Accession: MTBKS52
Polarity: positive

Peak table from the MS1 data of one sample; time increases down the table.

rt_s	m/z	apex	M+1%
948	644.558	4.5e1	-
948	690.622	3.6e1	-
948	145.959	3.2e1	-
948	532.459	2.3e1	-
948	170.092	1.1e1	-
949	524.472	4.8e1	-
949	548.474	4.2e1	-
949	600.515	3.0e1	-
949	441.259	2.2e1	-
949	487.340	1.3e1	-
949	562.484	5.2e1	-
949	587.504	2.4e1	-
949	677.616	2.3e1	-
949	569.538	1.9e1	-
949	101.967	9.7e0	-
950	621.564	4.4e1	-
950	512.475	3.3e1	-
950	692.642	2.7e1	-
950	617.532	2.6e1	-
950	602.522	4.8e1	-
950	607.540	3.8e1	-
950	145.954	2.5e1	-
950	406.302	2.4e1	-
950	679.631	2.1e1	-
951	635.578	3.3e1	-
951	546.455	3.0e1	-
951	647.579	3.0e1	-
951	397.188	2.6e1	-
951	570.547	2.3e1	-
951	524.363	2.2e1	-
951	530.315	1.5e1	-
951	482.436	1.5e1	-
951	396.204	1.4e1	-
951	599.389	1.1e1	-
951	727.595	9.1e0	-
951	529.327	4.3e1	-
951	563.493	3.3e1	-
951	659.578	2.4e1	-
951	615.516	1.9e1	-
951	245.876	1.7e1	-
952	538.487	5.3e1	-
952	660.587	5.2e1	-
952	676.623	4.5e1	-
952	630.545	4.5e1	-
952	577.500	3.8e1	-
952	560.484	3.5e1	-
952	589.502	2.9e1	-
952	569.528	2.6e1	-
952	637.596	2.6e1	-
952	273.156	2.5e1	-
952	736.689	1.7e1	-
952	536.476	5.2e1	-
952	487.321	1.4e1	-
952	102.094	1.2e1	-
953	650.604	5.5e1	-
953	619.544	4.4e1	-
953	551.494	3.5e1	-
953	656.550	3.3e1	-
953	598.474	2.5e1	-
953	625.591	2.2e1	-
953	674.589	4.2e1	-
953	567.525	3.8e1	-
953	507.237	3.7e1	-
953	586.490	3.2e1	-
953	102.134	2.0e1	-
953	129.989	1.5e1	-
953	885.454	1.0e1	-
954	522.462	4.7e1	-
954	548.473	4.6e1	-
954	534.458	3.4e1	-
954	572.474	2.6e1	-
954	684.596	2.5e1	-
954	598.588	2.1e1	-
954	229.136	2.1e1	-
954	497.451	1.5e1	-
954	660.574	4.5e1	-
954	605.523	4.1e1	-
954	520.450	2.8e1	-
954	146.982	2.6e1	-
954	677.608	2.4e1	-
954	712.608	1.9e1	-
954	419.300	1.3e1	-
955	528.500	2.4e1	-
955	718.661	2.2e1	-
955	226.946	2.0e1	-
955	927.150	2.0e1	-
955	511.469	1.6e1	-
955	508.453	4.1e1	-
955	514.481	2.0e1	-
955	470.435	1.8e1	-
955	701.618	1.8e1	-
955	927.167	1.5e1	-
955	756.684	1.1e1	-
956	686.586	3.4e1	-
956	532.450	2.8e1	-
956	704.644	2.6e1	-
956	561.478	2.6e1	-
956	494.415	2.6e1	-
956	583.542	2.5e1	-
956	215.121	2.5e1	-
956	617.530	2.4e1	-
956	530.419	2.0e1	-
956	669.555	1.5e1	-
956	662.597	5.0e1	-
956	588.503	4.9e1	-
956	637.582	3.7e1	-
956	595.556	3.4e1	-
956	668.576	2.6e1	-
956	720.658	2.6e1	-
956	714.628	2.5e1	-
956	496.447	2.0e1	-
956	506.412	1.8e1	-
956	484.449	1.6e1	-
957	186.978	3.0e1	-
957	625.603	2.3e1	-
957	623.447	7.6e0	-
957	607.553	4.0e1	-
957	614.509	3.7e1	-
957	593.538	3.5e1	-
957	603.525	3.1e1	-
957	651.601	2.9e1	-
957	338.328	2.3e1	-
957	575.488	2.3e1	-
957	659.553	1.8e1	-
957	521.437	1.8e1	-
957	757.631	1.4e1	-
957	138.983	1.3e1	-
958	664.618	4.3e1	-
958	413.248	3.9e1	-
958	113.017	2.4e1	-
958	457.268	1.7e1	-
958	399.286	1.6e1	-
958	185.113	1.5e1	-
958	487.333	1.3e1	-
958	660.586	5.4e1	-
958	678.620	4.7e1	-
958	692.649	3.2e1	-
959	937.490	5.0e1	-
959	813.427	4.6e1	-
959	638.592	4.6e1	-
959	579.510	3.7e1	-
959	551.486	3.3e1	-
959	724.617	1.5e1	-
959	760.663	1.3e1	-
959	136.024	1.0e1	-
959	588.514	4.3e1	-
959	534.466	3.7e1	-
959	621.550	3.5e1	-
959	670.567	2.6e1	-
959	712.614	2.4e1	-
959	679.635	2.2e1	-
959	158.966	2.1e1	-
959	532.443	2.1e1	-
960	536.482	5.4e1	46
960	630.534	4.3e1	-
960	609.559	4.0e1	-
960	464.355	2.6e1	-
960	223.980	2.4e1	-
960	217.099	1.5e1	-
960	186.142	1.4e1	-
960	124.091	1.1e1	-
960	631.541	3.5e1	-
960	675.587	3.0e1	-
960	561.461	2.2e1	-
961	674.609	4.0e1	-
961	623.574	3.5e1	-
961	600.495	3.2e1	-
961	273.154	2.6e1	-
961	538.484	5.4e1	-
961	644.563	4.2e1	-
961	617.519	3.1e1	-
961	112.090	1.7e1	-
961	105.962	1.2e1	-
961	513.485	1.2e1	-
961	519.427	1.2e1	-
962	602.508	5.6e1	-
962	595.544	4.2e1	-
962	548.468	4.1e1	-
962	671.554	2.4e1	-
962	494.432	2.1e1	-
962	615.349	1.2e1	-
962	743.691	8.1e0	-
962	554.529	5.5e1	-
962	567.519	4.6e1	-
962	937.507	3.4e1	-
962	601.377	2.5e1	-
962	265.954	2.5e1	-
962	229.132	2.4e1	-
962	618.384	2.4e1	-
962	527.489	1.6e1	-
962	507.222	1.1e1	-
963	690.627	3.9e1	-
963	605.528	3.9e1	-
963	700.613	3.1e1	-
963	663.593	3.1e1	-
963	615.504	2.8e1	-
963	654.534	2.3e1	-
963	750.663	1.2e1	-
963	600.367	4.0e1	-
963	563.483	3.2e1	-
